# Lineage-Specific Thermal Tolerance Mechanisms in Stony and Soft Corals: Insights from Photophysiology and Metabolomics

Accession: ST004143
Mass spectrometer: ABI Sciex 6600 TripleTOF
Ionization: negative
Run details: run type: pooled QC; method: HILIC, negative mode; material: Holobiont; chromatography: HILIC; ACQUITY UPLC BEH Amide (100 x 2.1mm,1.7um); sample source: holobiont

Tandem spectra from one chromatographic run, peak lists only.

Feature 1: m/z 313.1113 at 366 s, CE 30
Mz=59.0147 | intensity=2; Mz=82.0328 | intensity=5; Mz=127.0508 | intensity=27; Mz=128.0301 | intensity=11; Mz=145.0623 | intensity=38; Mz=150.0204 | intensity=7; Mz=162.9630 | intensity=44; Mz=167.0420 | intensity=69; Mz=188.9415 | intensity=100; Mz=190.0094 | intensity=6; Mz=190.9458 | intensity=8; Mz=207.0342 | intensity=34; Mz=228.9236 | intensity=6; Mz=255.9801 | intensity=9; Mz=272.8998 | intensity=8; Mz=273.0058 | intensity=27

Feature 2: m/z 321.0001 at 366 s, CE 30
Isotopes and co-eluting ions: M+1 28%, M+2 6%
Mz=59.0147 | intensity=100

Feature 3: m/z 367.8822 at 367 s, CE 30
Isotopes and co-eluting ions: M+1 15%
Mz=167.0477 | intensity=15; Mz=188.9404 | intensity=56; Mz=294.9044 | intensity=100

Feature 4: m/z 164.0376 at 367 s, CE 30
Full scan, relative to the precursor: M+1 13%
Mz=62.9923 | intensity=100

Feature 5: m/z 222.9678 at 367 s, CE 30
Mz=59.0143 | intensity=100

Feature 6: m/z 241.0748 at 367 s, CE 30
Mz=59.0138 | intensity=88; Mz=99.9496 | intensity=8; Mz=114.9712 | intensity=100; Mz=115.0245 | intensity=31; Mz=158.9591 | intensity=5; Mz=158.9697 | intensity=20; Mz=159.0082 | intensity=15

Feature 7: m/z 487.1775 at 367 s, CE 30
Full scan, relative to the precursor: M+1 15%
Mz=127.0507 | intensity=25; Mz=145.0596 | intensity=100; Mz=240.1356 | intensity=27; Mz=240.9561 | intensity=27; Mz=322.9648 | intensity=24; Mz=323.0133 | intensity=16; Mz=402.8646 | intensity=35

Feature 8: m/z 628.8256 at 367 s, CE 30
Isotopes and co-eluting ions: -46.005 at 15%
Mz=440.8754 | intensity=38; Mz=484.9315 | intensity=100; Mz=506.8202 | intensity=41; Mz=506.8359 | intensity=20; Mz=610.8210 | intensity=90

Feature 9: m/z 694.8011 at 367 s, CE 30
Mz=612.8090 | intensity=100; Mz=612.8372 | intensity=56

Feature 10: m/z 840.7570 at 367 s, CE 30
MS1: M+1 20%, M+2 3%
Mz=818.8113 | intensity=100

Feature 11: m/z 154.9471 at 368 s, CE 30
Mz=59.0142 | intensity=100; Mz=76.9692 | intensity=4; Mz=136.9400 | intensity=3

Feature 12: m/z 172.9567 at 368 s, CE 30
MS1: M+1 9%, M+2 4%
Mz=76.9702 | intensity=17; Mz=136.9382 | intensity=100; Mz=154.9534 | intensity=10

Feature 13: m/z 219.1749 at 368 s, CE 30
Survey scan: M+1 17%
Mz=59.0145 | intensity=69; Mz=219.1738 | intensity=100

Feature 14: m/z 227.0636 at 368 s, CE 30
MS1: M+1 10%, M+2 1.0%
Mz=41.9989 | intensity=3; Mz=56.9959 | intensity=4; Mz=59.0139 | intensity=100; Mz=61.0161 | intensity=4; Mz=84.0441 | intensity=10; Mz=99.0047 | intensity=7; Mz=109.0388 | intensity=4; Mz=127.0519 | intensity=16; Mz=128.0363 | intensity=5; Mz=145.0631 | intensity=12

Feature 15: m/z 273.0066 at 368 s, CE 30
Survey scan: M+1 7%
Mz=82.9778 | intensity=7; Mz=116.9266 | intensity=5; Mz=150.0186 | intensity=14; Mz=150.0355 | intensity=3; Mz=167.0440 | intensity=29; Mz=188.9380 | intensity=100; Mz=255.9795 | intensity=8

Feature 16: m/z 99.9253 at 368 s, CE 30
Mz=60.0183 | intensity=100

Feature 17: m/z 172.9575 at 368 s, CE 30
Mz=76.9682 | intensity=16; Mz=136.9361 | intensity=100; Mz=154.9486 | intensity=6

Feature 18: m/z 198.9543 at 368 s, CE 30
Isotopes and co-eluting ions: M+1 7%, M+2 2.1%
Mz=59.0146 | intensity=52; Mz=98.9902 | intensity=4; Mz=116.9502 | intensity=100

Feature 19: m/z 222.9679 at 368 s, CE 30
Mz=59.0141 | intensity=100; Mz=100.9701 | intensity=3; Mz=116.9446 | intensity=2; Mz=138.9352 | intensity=2; Mz=182.9219 | intensity=4

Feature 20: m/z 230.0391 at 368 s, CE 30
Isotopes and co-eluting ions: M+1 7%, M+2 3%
Mz=61.9887 | intensity=100; Mz=109.0363 | intensity=6; Mz=122.9652 | intensity=12; Mz=127.0511 | intensity=24; Mz=128.0356 | intensity=9; Mz=145.0618 | intensity=18; Mz=150.0158 | intensity=7; Mz=168.0408 | intensity=17

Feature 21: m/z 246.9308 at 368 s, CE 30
Mz=59.0136 | intensity=100; Mz=100.9751 | intensity=47; Mz=166.9407 | intensity=7

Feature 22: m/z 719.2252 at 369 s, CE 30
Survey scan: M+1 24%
Mz=455.1277 | intensity=10; Mz=543.1544 | intensity=4; Mz=569.1680 | intensity=4; Mz=719.2336 | intensity=100

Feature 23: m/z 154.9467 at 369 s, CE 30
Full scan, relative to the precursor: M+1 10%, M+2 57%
Mz=59.0133 | intensity=100; Mz=76.9690 | intensity=6; Mz=136.9356 | intensity=3

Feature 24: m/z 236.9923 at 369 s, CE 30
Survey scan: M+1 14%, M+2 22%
Mz=158.9571 | intensity=100

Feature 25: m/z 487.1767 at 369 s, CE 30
Mz=113.0226 | intensity=22; Mz=145.0580 | intensity=100; Mz=145.0694 | intensity=50

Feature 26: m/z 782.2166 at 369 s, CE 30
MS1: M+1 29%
Mz=61.9879 | intensity=12; Mz=722.2469 | intensity=10; Mz=782.2228 | intensity=100

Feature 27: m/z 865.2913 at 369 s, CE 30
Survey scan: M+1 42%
Mz=145.0595 | intensity=4; Mz=719.2262 | intensity=100; Mz=865.2917 | intensity=7

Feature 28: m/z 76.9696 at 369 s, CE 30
Mz=59.9687 | intensity=100; Mz=76.9709 | intensity=63

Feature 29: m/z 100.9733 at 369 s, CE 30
Mz=56.9970 | intensity=100; Mz=60.9938 | intensity=78

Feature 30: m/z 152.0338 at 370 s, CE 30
Mz=41.0056 | intensity=100
